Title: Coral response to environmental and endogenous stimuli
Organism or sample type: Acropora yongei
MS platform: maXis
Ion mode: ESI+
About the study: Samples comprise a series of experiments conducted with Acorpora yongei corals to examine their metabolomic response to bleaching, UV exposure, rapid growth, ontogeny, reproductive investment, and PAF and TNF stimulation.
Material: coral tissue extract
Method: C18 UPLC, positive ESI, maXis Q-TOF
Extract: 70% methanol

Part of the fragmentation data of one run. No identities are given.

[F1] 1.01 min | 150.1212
106.0649;9|107.0714;10|116.9307;8|117.0685;8|120.0819;38|121.0641;10|134.0956;36|135.1032;100|136.1063;20|137.1117;11|148.1121;11|150.1210;11

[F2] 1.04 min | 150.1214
104.0487;13|106.0685;10|107.0698;9|108.9001;6|109.0850;8|116.9328;8|120.0827;20|122.0960;10|132.0794;11|133.9592;11|134.0973;45|134.9353;8|135.1027;100|135.8709;3|136.1054;21|138.9315;11

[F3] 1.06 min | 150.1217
104.0499;13|107.0719;13|120.0872;10|133.9708;10|134.0980;40|135.1030;100|136.1077;11|137.1126;8|138.0860;13|148.1120;14

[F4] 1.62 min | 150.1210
92.9004;10|104.0116;10|105.0554;11|116.9309;9|119.0668;8|120.0821;17|134.0953;38|135.1031;100|136.1095;11|137.1129;12|148.1074;5

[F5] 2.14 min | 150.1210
106.0636;9|115.0556;5|119.0761;9|120.0875;8|122.0167;7|122.0974;11|134.0958;35|135.1018;100|135.1278;8|136.1071;6|137.0432;4|150.1229;17

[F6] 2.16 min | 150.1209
91.0568;8|104.0788;4|105.0576;9|119.0766;13|120.0818;26|134.0962;54|134.1326;15|134.9452;5|135.1024;100|136.1061;16|137.1644;6

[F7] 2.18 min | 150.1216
94.0685;15|106.0042;15|106.0647;14|116.9354;15|117.0581;15|118.9801;16|119.0713;16|120.0809;48|120.9221;13|120.9418;12|121.0798;5|122.0958;13|134.0981;47|135.1022;100|136.1060;19|136.9383;17

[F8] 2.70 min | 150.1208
97.9900;7|104.0509;9|105.0594;6|106.0654;14|110.8780;7|115.0532;10|116.9846;10|117.1396;6|118.9277;9|119.0732;11|120.0809;44|121.0882;10|122.0911;6|124.0317;8|134.0967;45|134.8847;4|135.0581;10|135.1031;100|136.1055;11|136.9613;3

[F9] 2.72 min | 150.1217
65.8961;7|90.9770;11|97.9901;9|103.0559;7|104.0076;8|106.0644;10|107.0726;10|107.0867;17|114.9680;6|117.0709;4|118.0657;9|119.0711;8|120.0813;25|121.0841;17|130.0793;9|133.0858;8|134.0035;11|134.0977;47|135.1028;100|136.1069;29|138.0935;7|142.0314;6

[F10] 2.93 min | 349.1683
106.0081;41|123.1159;72|124.9867;100|145.0930;75|175.9158;72|177.0050;63|195.8769;50|203.1120;85|211.0705;78|213.0441;63|214.0853;43|232.9298;63|233.2549;49|237.1188;43|251.0531;100|262.9173;79|276.8704;84|281.1421;87|285.0195;46|311.1055;81|313.0286;57

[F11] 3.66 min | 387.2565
178.1220;75|179.1189;17|189.9918;19|193.1208;10|200.1053;21|205.1284;100|206.1316;29|226.0440;13|228.8925;32|245.1131;13|252.0947;16|261.8760;15|272.9437;17|285.8601;14|291.0688;11|293.9279;22|310.9405;12|312.8948;6|320.3098;23|324.3222;12|336.2210;6|385.0374;21|385.1780;13

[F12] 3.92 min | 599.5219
126.9657;76|140.1409;100|209.0830;43|267.1192;37|268.0763;39|299.1747;49|324.8958;48|348.2827;63|348.9396;60|355.2244;49|385.1504;54|394.9648;57|419.1420;50|427.4786;56|456.8777;51|459.3781;50|460.1419;49|460.4178;42|464.0736;63|479.9412;51|486.4112;37|487.4352;100|488.4192;68|508.0620;44|538.2570;47|539.1299;41|539.9575;37|543.1299;38

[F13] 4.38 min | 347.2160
109.0999;67|116.0825;68|147.0776;86|176.1220;93|177.0926;78|186.9375;58|189.1618;70|215.0856;32|225.0938;49|225.9426;74|234.1588;55|234.9360;52|249.1461;41|267.9725;53|271.9258;100|272.1326;40|284.8989;45|313.2015;68|317.9105;77|328.9879;74|331.3855;77|332.3462;37

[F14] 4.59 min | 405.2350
123.0408;10|159.0287;7|165.0655;11|178.9991;10|191.0246;10|194.9643;17|214.1198;100|214.8985;4|215.1249;18|224.9413;12|232.1316;17|233.1242;7|235.1218;11|243.9522;5|251.0247;10|289.1840;6|301.2887;5|304.8225;10|317.1618;14|324.9748;7|339.9314;8|345.3467;10|359.0570;11|362.8342;10|382.0168;8

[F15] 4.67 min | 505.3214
105.0695;61|107.9697;62|108.0773;53|122.9193;55|224.1031;32|241.0666;89|252.1513;41|291.0854;98|291.8975;100|293.0956;92|293.9344;68|319.0143;95|327.1270;45|353.9687;70|367.1950;62|373.2068;68|390.9445;35|420.0630;97|421.1814;73|429.8104;29|441.8590;74|443.2783;59|445.2414;42|447.2215;83|467.6988;55|481.1625;67|486.2573;50|487.2510;95

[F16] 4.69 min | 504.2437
97.0604;29|124.0827;44|149.0583;33|149.0972;33|157.0895;25|159.0813;29|171.1054;35|177.1109;24|203.1516;25|250.9363;28|253.1384;25|257.1694;23|295.0992;44|349.7840;24|365.1768;39|366.1663;24|389.1603;28|405.1830;30|413.9186;30|442.2628;46|453.7394;36|465.3993;38|470.2850;24|470.7513;31|486.2549;100|488.2921;23|501.3109;30|502.4491;25

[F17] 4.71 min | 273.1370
92.0602;27|107.0838;46|113.9848;36|131.0844;43|143.0553;29|154.9889;27|184.1019;27|196.0969;27|197.1071;30|204.1229;36|213.1574;34|223.1093;27|226.1038;28|231.1411;92|235.1198;46|244.1302;100|247.1612;31|253.1368;80

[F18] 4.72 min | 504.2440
123.0408;24|177.0897;30|191.1126;30|235.9923;32|243.9335;31|255.0832;29|285.2614;29|293.2254;32|313.2010;31|325.1649;39|327.9053;40|335.8780;33|339.1759;30|369.0626;55|371.4138;32|375.0047;34|390.3279;100|390.6576;27|432.1700;31|437.2613;25|440.2502;34|442.2862;35|447.1293;25|459.0797;26|485.2796;32|486.2577;38|487.2570;37|502.4567;65

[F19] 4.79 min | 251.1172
121.0286;100|122.0296;12|134.9334;3|149.0589;59|150.0626;13|151.0721;10|158.9258;8|159.0814;7|173.8919;10|176.1086;10|177.0858;12|180.9454;12|184.9535;9|193.0794;8|205.1222;8|206.9562;12|206.9791;7|209.9416;14|211.0272;7|214.0941;8|219.0878;11|224.9562;9|233.0057;8|233.1060;10

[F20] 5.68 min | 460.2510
103.0556;8|105.0695;8|107.0885;11|107.9676;8|111.0414;8|117.0706;7|119.0852;100|120.0876;16|129.0538;7|133.0625;8|135.0002;8|135.0803;32|136.0846;8|145.1024;9|147.0602;7|149.0922;6|173.0868;6|173.1340;8|182.9854;6|215.9147;7|239.0637;7|245.1345;7|258.0827;7|263.9861;6|265.0639;7|315.1549;8|316.9381;7|399.0805;7

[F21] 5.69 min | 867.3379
132.9939;3|158.9659;3|289.1401;3|294.9476;3|311.9169;2|336.9403;3|365.8810;2|392.8794;3|419.2644;3|437.1970;7|437.2864;4|451.2753;3|453.1668;100|454.1684;31|454.2570;3|455.1684;18|456.1713;2|456.7290;3|457.4864;3|479.8107;2|501.2622;3|507.0849;2|530.9913;3|533.0708;3|581.1132;2|650.7980;3|736.7568;3|865.3664;3

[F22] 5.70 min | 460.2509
107.0536;24|107.0851;60|113.0534;20|119.0847;100|119.1124;20|120.0867;40|133.0650;20|135.0797;37|136.0824;24|139.0726;14|143.0840;19|169.0810;17|187.1469;20|223.0677;23|229.9989;14|255.0770;23|255.1723;16|256.9940;14|267.0575;17|279.1833;20|298.2221;16|324.1252;19|337.1047;17|365.1922;16|375.2901;17|389.0388;14|409.2474;20|443.2872;15

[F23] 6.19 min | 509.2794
107.0454;21|107.9678;15|109.0687;17|176.9521;12|178.0313;19|184.0723;12|204.9171;15|233.0887;41|238.9458;19|241.0670;13|241.1751;15|243.1326;72|244.1353;16|247.1645;12|251.1032;15|275.1545;18|288.9169;12|289.1530;100|290.1533;12|290.3462;14|293.1267;18|307.1621;13|350.9652;13|384.2023;18|449.2405;16|452.2742;13|454.3463;16|471.2397;15

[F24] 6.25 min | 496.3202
97.0645;8|104.1071;45|109.1000;9|124.9980;22|154.0887;9|163.0190;7|165.0224;9|166.0696;6|184.0723;100|184.1022;16|185.0768;8|187.1445;8|191.0717;8|215.0681;6|221.0722;6|258.1097;15|267.1230;10|313.2718;8|317.9036;10|343.1503;8|353.1689;9|401.9056;10|419.2615;7|428.3193;7|452.8337;7|457.2275;9|478.3259;8|479.3362;8

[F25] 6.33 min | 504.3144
71.0697;4|104.1096;40|105.1044;5|146.9811;4|158.9635;6|164.9966;7|186.9728;5|189.0822;6|193.0905;7|203.0156;4|240.9836;6|251.8990;4|272.0864;5|304.8957;4|385.9519;4|396.0734;4|401.2471;8|407.1407;6|414.8549;4|417.2093;4|420.9942;4|424.1402;4|445.2684;100|446.2695;26|447.2743;7|459.2463;4|484.2590;4|501.2515;6

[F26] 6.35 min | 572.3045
104.1056;28|105.1024;17|184.0697;35|194.1623;19|223.0918;17|226.9518;23|289.1573;14|292.1873;18|300.9161;15|305.1252;17|318.1021;26|333.2066;14|340.8865;20|409.1915;20|423.2188;33|437.0330;17|445.2652;100|446.2827;50|447.2730;27|455.3398;18|491.9140;17|494.8227;18|503.1671;20|504.2615;23|504.3387;47|505.3274;19|506.3483;15|513.2482;22

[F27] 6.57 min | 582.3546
158.9588;15|175.0383;14|177.0875;14|184.0742;100|185.0771;14|197.1104;16|200.9484;11|224.0294;11|227.9486;12|279.9060;10|291.1985;9|309.1575;16|341.1914;10|372.0172;9|397.1839;9|405.1521;11|428.8428;13|432.8333;9|452.2751;9|482.1906;11|482.3707;12|496.3163;9|511.3119;11|523.1976;11|523.2842;16|554.2730;12|580.2897;11|580.3654;10

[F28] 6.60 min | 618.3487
99.9899;12|107.9615;11|133.0857;9|146.9833;19|184.0756;14|190.9338;13|206.0581;10|206.1152;11|264.9315;9|267.1160;11|288.9123;9|289.1501;10|306.1721;10|348.2486;14|365.1389;10|428.1908;10|435.3109;15|435.3532;13|436.3089;13|469.1810;12|501.8459;10|553.3630;12|558.3037;12|559.2986;100|560.2989;25|561.2748;17|561.3252;13|575.2510;12

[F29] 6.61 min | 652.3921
49.0321;14|104.1070;10|158.9709;15|175.9527;11|184.0708;100|185.0749;12|219.0936;10|242.9247;9|262.9236;9|288.1223;15|293.1334;12|323.1834;10|335.1088;9|362.9365;11|366.1397;9|367.8859;14|379.1359;11|388.2030;10|391.2085;9|409.1990;11|428.8500;10|451.1361;11|541.8414;11|543.1718;10|570.3165;11|584.7986;11|623.2283;11|650.3964;20

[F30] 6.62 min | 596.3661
124.9999;10|127.1697;7|184.0731;100|185.0762;11|195.7653;7|223.1329;13|262.0883;8|276.9132;10|305.2324;12|319.1458;12|327.2387;9|360.1058;9|394.8776;11|395.3048;9|401.2704;11|413.9062;7|435.8472;7|446.8976;7|465.3647;10|467.2298;11|472.3717;7|478.9518;7|479.3526;10|503.3090;8|530.3214;11|537.2690;9|565.3650;8|594.3904;7
